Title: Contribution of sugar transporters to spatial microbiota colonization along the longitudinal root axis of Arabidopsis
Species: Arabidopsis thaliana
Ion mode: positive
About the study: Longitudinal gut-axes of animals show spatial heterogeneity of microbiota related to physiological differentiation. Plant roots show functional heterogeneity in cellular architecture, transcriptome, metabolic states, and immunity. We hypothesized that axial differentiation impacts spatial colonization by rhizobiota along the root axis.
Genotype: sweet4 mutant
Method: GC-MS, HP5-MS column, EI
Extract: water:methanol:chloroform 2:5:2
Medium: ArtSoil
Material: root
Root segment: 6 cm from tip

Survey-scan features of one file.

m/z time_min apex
393.2 23.68 6.1e4
450.2 23.68 3.4e4
361.2 23.68 3.0e4
321.1 23.68 3.0e4
221.1 23.70 3.6e4
355.1 23.71 3.3e4
429.1 23.71 2.3e4
69.1 23.92 3.1e4
129.1 23.92 2.1e5
121.1 23.92 7.1e4
73.1 23.92 6.9e4
145.1 23.92 6.8e4
95.1 23.92 6.7e4
255.2 23.92 6.6e4
119.1 23.92 5.8e4
107.1 23.92 5.8e4
75.0 23.92 5.7e4
159.1 23.92 5.1e4
133.1 23.92 5.1e4
81.1 23.92 4.8e4
109.1 23.92 4.5e4
105.1 23.92 4.5e4
275.3 23.92 4.3e4
217.1 23.92 4.1e4
135.1 23.92 3.9e4
163.1 23.92 3.8e4
149.1 23.92 3.6e4
213.2 23.92 3.5e4
93.1 23.92 3.5e4
120.1 23.92 3.4e4
85.1 23.92 3.3e4
71.1 23.92 3.2e4
91.1 23.92 3.0e4
173.1 23.92 3.0e4
111.1 23.92 2.6e4
123.1 23.92 2.4e4
175.1 23.92 2.2e4
83.1 23.92 2.1e4
155.1 23.92 2.1e4
215.2 23.92 2.0e4
189.1 23.92 2.0e4
117.1 23.92 2.0e4
157.1 23.92 1.9e4
67.1 23.92 1.8e4
396.4 23.93 2.4e5
357.4 23.93 2.2e5
381.4 23.93 9.6e4
486.5 23.93 9.4e4
356.3 23.93 6.1e4
161.1 23.93 5.0e4
160.1 23.93 4.1e4
143.1 23.93 3.6e4
471.4 23.93 3.0e4
79.1 23.93 2.8e4
203.2 23.93 2.5e4
97.1 23.93 2.4e4
146.1 23.93 2.2e4
177.1 23.93 2.1e4
221.1 24.67 2.3e4
355.1 24.67 2.0e4
